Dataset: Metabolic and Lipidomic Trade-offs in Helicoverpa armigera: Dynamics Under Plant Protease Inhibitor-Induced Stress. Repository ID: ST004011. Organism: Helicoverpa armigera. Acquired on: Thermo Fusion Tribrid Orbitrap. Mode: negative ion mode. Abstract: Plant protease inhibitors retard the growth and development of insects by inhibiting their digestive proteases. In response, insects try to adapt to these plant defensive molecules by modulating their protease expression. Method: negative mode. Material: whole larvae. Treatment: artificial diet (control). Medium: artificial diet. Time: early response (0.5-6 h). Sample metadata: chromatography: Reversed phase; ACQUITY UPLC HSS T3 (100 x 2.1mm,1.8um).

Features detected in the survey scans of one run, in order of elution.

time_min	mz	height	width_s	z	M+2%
13.65	782.832	5.6e4	36	-	-
13.65	636.828	4.0e4	38	-	-
13.65	860.848	3.8e4	37	-	-
13.65	704.815	3.2e4	36	-	-
13.65	537.900	2.9e4	67	-	-
13.65	918.806	2.0e4	37	-	-
13.65	706.812	2.0e4	37	-	-
13.65	818.628	1.5e4	23	-	-
13.65	725.876	1.5e4	56	1	-
13.65	527.872	1.5e4	65	-	-
13.65	672.860	1.4e4	45	-	-
13.65	582.881	1.4e4	55	-	-
13.65	684.607	1.3e4	8	-	-
13.65	268.983	1.1e4	102	-	-
13.65	908.778	9.6e3	32	-	-
13.65	996.822	9.4e3	34	-	-
13.65	662.831	9.1e3	64	-	-
13.65	378.277	8.8e3	66	-	-
13.65	730.818	8.5e3	23	-	-
13.65	741.864	8.4e3	25	-	-
13.68	899.647	3.5e4	23	1	-
13.68	850.819	3.0e4	37	1	34
13.68	967.635	1.8e4	18	1	-
13.68	784.829	1.6e4	39	-	-
13.68	1035.621	1.2e4	13	1	-
13.68	694.787	1.1e4	32	-	-
13.68	686.623	1.0e4	7	-	-
13.68	1008.800	9.3e3	12	-	-
13.71	928.626	5.8e4	23	1	17
13.71	696.652	4.5e4	13	1	-
13.71	996.614	2.9e4	25	1	-
13.71	770.689	1.9e4	11	1	-
13.71	766.693	1.8e4	12	1	-
13.71	1132.588	1.5e4	26	1	-
13.74	740.678	2.1e4	19	1	-
13.74	1064.601	1.9e4	23	1	-
13.77	708.652	1.9e4	16	1	-
13.77	269.140	8.3e3	80	-	-
13.79	371.901	1.2e4	82	-	-
13.82	835.627	2.0e4	22	1	-
